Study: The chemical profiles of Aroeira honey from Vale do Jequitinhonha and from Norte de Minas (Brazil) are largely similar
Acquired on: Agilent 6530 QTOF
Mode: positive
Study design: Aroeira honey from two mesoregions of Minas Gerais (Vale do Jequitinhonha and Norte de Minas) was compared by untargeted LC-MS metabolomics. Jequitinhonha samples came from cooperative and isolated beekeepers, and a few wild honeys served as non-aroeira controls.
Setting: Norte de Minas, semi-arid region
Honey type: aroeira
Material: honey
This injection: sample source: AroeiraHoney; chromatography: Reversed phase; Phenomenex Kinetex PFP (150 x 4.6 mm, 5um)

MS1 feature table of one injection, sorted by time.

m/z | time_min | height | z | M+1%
261.100 | 11.70 | 2.2e3 | - | -
144.173 | 11.70 | 2.1e3 | - | -
273.169 | 11.70 | 1.7e3 | - | -
237.101 | 11.70 | 1.5e3 | - | -
280.151 | 11.70 | 1.3e3 | - | -
209.113 | 11.70 | 1.2e3 | - | -
243.119 | 11.70 | 2.3e3 | - | -
414.195 | 11.70 | 1.4e3 | - | -
151.037 | 11.70 | 1.0e3 | - | -
339.130 | 11.70 | 9.7e2 | - | -
336.099 | 11.70 | 9.6e2 | - | -
265.021 | 11.71 | 1.6e3 | - | -
313.165 | 11.71 | 1.3e3 | - | -
341.264 | 11.71 | 1.1e3 | - | -
450.204 | 11.71 | 9.9e2 | - | -
369.061 | 11.72 | 1.9e3 | - | -
432.186 | 11.72 | 1.4e3 | - | -
309.126 | 11.72 | 1.3e3 | - | -
150.123 | 11.72 | 1.0e3 | - | -
351.139 | 11.72 | 9.8e2 | - | -
406.217 | 11.73 | 2.9e3 | - | -
373.180 | 11.73 | 2.8e3 | - | -
201.122 | 11.73 | 1.6e3 | - | -
395.201 | 11.73 | 1.2e3 | - | -
419.314 | 11.73 | 1.2e3 | - | -
445.796 | 11.74 | 2.6e3 | - | -
318.122 | 11.74 | 1.8e3 | - | -
287.147 | 11.74 | 9.6e2 | - | -
153.134 | 11.75 | 1.4e3 | - | -
223.093 | 11.75 | 1.3e3 | - | -
207.030 | 11.75 | 1.1e3 | - | -
331.173 | 11.75 | 1.9e3 | - | -
410.148 | 11.75 | 1.6e3 | - | -
170.995 | 11.75 | 1.2e3 | - | -
130.063 | 11.76 | 2.3e3 | - | -
273.164 | 11.76 | 1.4e3 | - | -
261.044 | 11.76 | 1.1e3 | - | -
162.112 | 11.76 | 1.0e3 | - | -
309.201 | 11.76 | 1.0e3 | - | -
247.128 | 11.76 | 9.8e2 | - | -
399.184 | 11.76 | 9.8e2 | - | -
307.109 | 11.77 | 1.7e3 | - | -
158.058 | 11.77 | 1.4e3 | - | -
255.119 | 11.77 | 1.1e3 | - | -
447.796 | 11.77 | 1.0e3 | - | -
118.916 | 11.78 | 2.6e3 | - | -
198.126 | 11.78 | 1.5e3 | - | -
150.127 | 11.78 | 1.4e3 | - | -
123.115 | 11.78 | 1.4e3 | - | -
167.106 | 11.78 | 1.1e3 | - | -
134.096 | 11.78 | 1.0e3 | - | -
147.078 | 11.78 | 9.7e2 | - | -
209.046 | 11.79 | 1.9e3 | - | -
384.194 | 11.79 | 1.2e3 | - | -
250.084 | 11.79 | 1.0e3 | - | -
175.022 | 11.80 | 3.4e3 | - | -
211.080 | 11.80 | 2.7e3 | - | -
368.095 | 11.80 | 2.4e3 | - | -
469.153 | 11.80 | 2.3e3 | - | -
344.145 | 11.80 | 1.9e3 | - | -
331.107 | 11.80 | 1.8e3 | - | -
311.107 | 11.80 | 1.7e3 | - | -
142.121 | 11.80 | 1.5e3 | - | -
353.126 | 11.80 | 1.3e3 | - | -
105.042 | 11.80 | 1.3e3 | - | -
364.124 | 11.80 | 1.3e3 | - | -
279.118 | 11.80 | 1.3e3 | - | -
249.104 | 11.80 | 1.3e3 | - | -
223.020 | 11.80 | 1.2e3 | - | -
313.174 | 11.80 | 1.2e3 | - | -
213.041 | 11.80 | 1.1e3 | - | -
218.048 | 11.80 | 1.1e3 | - | -
251.124 | 11.80 | 1.1e3 | - | -
123.043 | 11.80 | 1.0e3 | - | -
161.093 | 11.80 | 9.8e2 | - | -
140.983 | 11.80 | 9.6e2 | - | -
379.106 | 11.81 | 3.7e3 | - | -
309.129 | 11.81 | 3.5e3 | - | -
110.974 | 11.81 | 3.0e3 | - | -
249.040 | 11.81 | 2.4e3 | - | -
217.050 | 11.81 | 2.3e3 | - | -
194.973 | 11.81 | 2.1e3 | - | -
235.060 | 11.81 | 2.1e3 | - | -
365.029 | 11.81 | 1.7e3 | - | -
323.138 | 11.81 | 1.6e3 | - | -
386.108 | 11.81 | 1.4e3 | - | -
312.123 | 11.81 | 1.3e3 | - | -
253.073 | 11.81 | 1.2e3 | - | -
179.103 | 11.81 | 1.2e3 | - | -
384.074 | 11.81 | 1.1e3 | - | -
306.099 | 11.81 | 1.1e3 | - | -
319.112 | 11.81 | 1.1e3 | - | -
108.053 | 11.81 | 1.1e3 | - | -
382.150 | 11.81 | 1.1e3 | - | -
355.085 | 11.81 | 1.0e3 | - | -
127.036 | 11.81 | 9.6e2 | - | -
363.119 | 11.81 | 3.2e3 | - | -
107.047 | 11.81 | 3.2e3 | - | -
232.026 | 11.81 | 2.7e3 | - | -
402.084 | 11.81 | 2.5e3 | - | -
365.116 | 11.81 | 2.1e3 | - | -
194.993 | 11.81 | 1.9e3 | - | -
361.218 | 11.81 | 1.8e3 | - | -
479.116 | 11.81 | 1.7e3 | - | -
453.176 | 11.81 | 1.5e3 | - | -
133.098 | 11.81 | 1.4e3 | - | -
149.112 | 11.81 | 1.1e3 | - | -
354.175 | 11.81 | 1.0e3 | - | -
325.267 | 11.81 | 1.0e3 | - | -
237.108 | 11.82 | 3.2e3 | - | -
262.237 | 11.82 | 3.0e3 | - | -
241.942 | 11.82 | 2.4e3 | - | -
289.128 | 11.82 | 1.4e3 | - | -
224.141 | 11.82 | 1.4e3 | - | -
355.166 | 11.82 | 1.2e3 | - | -
413.156 | 11.82 | 1.1e3 | - | -
114.090 | 11.82 | 1.1e3 | - | -
263.238 | 11.82 | 1.1e3 | - | -
349.182 | 11.82 | 1.1e3 | - | -
419.152 | 11.82 | 1.0e3 | - | -
133.048 | 11.82 | 9.9e2 | - | -
445.203 | 11.82 | 9.7e2 | - | -
291.194 | 11.83 | 3.4e3 | 1 | 24
246.204 | 11.83 | 3.0e3 | - | -
111.043 | 11.83 | 2.9e3 | - | -
153.126 | 11.83 | 2.4e3 | - | -
163.111 | 11.83 | 2.2e3 | - | -
253.102 | 11.83 | 2.1e3 | - | -
369.148 | 11.83 | 1.6e3 | - | -
279.156 | 11.83 | 1.6e3 | - | -
239.091 | 11.83 | 1.4e3 | - | -
361.143 | 11.83 | 1.3e3 | - | -
425.171 | 11.83 | 1.2e3 | - | -
451.182 | 11.83 | 1.2e3 | - | -
312.118 | 11.83 | 1.1e3 | - | -
389.199 | 11.83 | 1.1e3 | - | -
351.140 | 11.83 | 1.1e3 | - | -
446.796 | 11.83 | 1.1e3 | - | -
273.171 | 11.83 | 1.0e3 | - | -
191.105 | 11.84 | 4.2e3 | - | -
289.098 | 11.84 | 3.4e3 | - | -
181.121 | 11.84 | 2.9e3 | - | -
210.147 | 11.84 | 1.4e3 | - | -
305.064 | 11.84 | 1.3e3 | - | -
235.093 | 11.84 | 1.3e3 | - | -
209.114 | 11.85 | 4.4e3 | 1 | 19
211.088 | 11.85 | 2.0e3 | - | -
325.123 | 11.85 | 1.5e3 | - | -
317.119 | 11.85 | 1.4e3 | - | -
299.088 | 11.85 | 1.4e3 | - | -
353.302 | 11.85 | 1.3e3 | - | -
261.121 | 11.85 | 1.1e3 | - | -
287.145 | 11.85 | 1.1e3 | - | -
316.116 | 11.86 | 2.5e3 | - | -
243.155 | 11.86 | 2.5e3 | - | -
264.100 | 11.86 | 1.9e3 | - | -
149.093 | 11.86 | 1.7e3 | - | -
315.105 | 11.86 | 1.6e3 | - | -
121.096 | 11.86 | 1.3e3 | - | -
136.020 | 11.86 | 1.2e3 | - | -
121.063 | 11.86 | 2.9e3 | - | -
263.119 | 11.86 | 1.1e3 | - | -
282.108 | 11.86 | 1.1e3 | - | -
269.065 | 11.86 | 1.0e3 | - | -
308.087 | 11.87 | 1.8e3 | - | -
454.201 | 11.87 | 1.7e3 | - | -
265.020 | 11.87 | 1.7e3 | - | -
264.103 | 11.87 | 1.6e3 | - | -
428.228 | 11.88 | 2.8e3 | 2 | 53
275.119 | 11.88 | 2.4e3 | - | -
412.173 | 11.88 | 2.3e3 | - | -
353.149 | 11.88 | 1.5e3 | - | -
151.073 | 11.88 | 1.3e3 | - | -
109.027 | 11.88 | 1.2e3 | - | -
363.111 | 11.88 | 1.2e3 | - | -
154.060 | 11.88 | 1.0e3 | - | -
127.070 | 11.89 | 1.2e3 | - | -
413.177 | 11.89 | 1.2e3 | - | -
137.095 | 11.89 | 9.6e2 | - | -
123.097 | 11.90 | 3.9e3 | - | -
581.279 | 11.90 | 2.6e3 | - | -
150.125 | 11.90 | 1.2e3 | - | -
158.152 | 11.91 | 3.5e3 | - | -
213.147 | 11.91 | 3.3e3 | - | -
365.111 | 11.91 | 3.2e3 | - | -
136.111 | 11.91 | 1.6e3 | - | -
201.122 | 11.91 | 1.5e3 | - | -
405.104 | 11.91 | 1.2e3 | - | -
233.078 | 11.91 | 1.1e3 | - | -
136.073 | 11.91 | 9.9e2 | - | -
223.093 | 11.91 | 1.9e3 | - | -
279.061 | 11.91 | 1.9e3 | - | -
201.015 | 11.91 | 1.6e3 | - | -
126.966 | 11.91 | 1.2e3 | - | -
421.075 | 11.91 | 1.1e3 | - | -
118.064 | 11.91 | 9.8e2 | - | -
253.139 | 11.92 | 4.2e3 | - | -
449.789 | 11.92 | 2.0e3 | - | -
337.116 | 11.92 | 1.9e3 | - | -
369.062 | 11.92 | 1.8e3 | 1 | 29
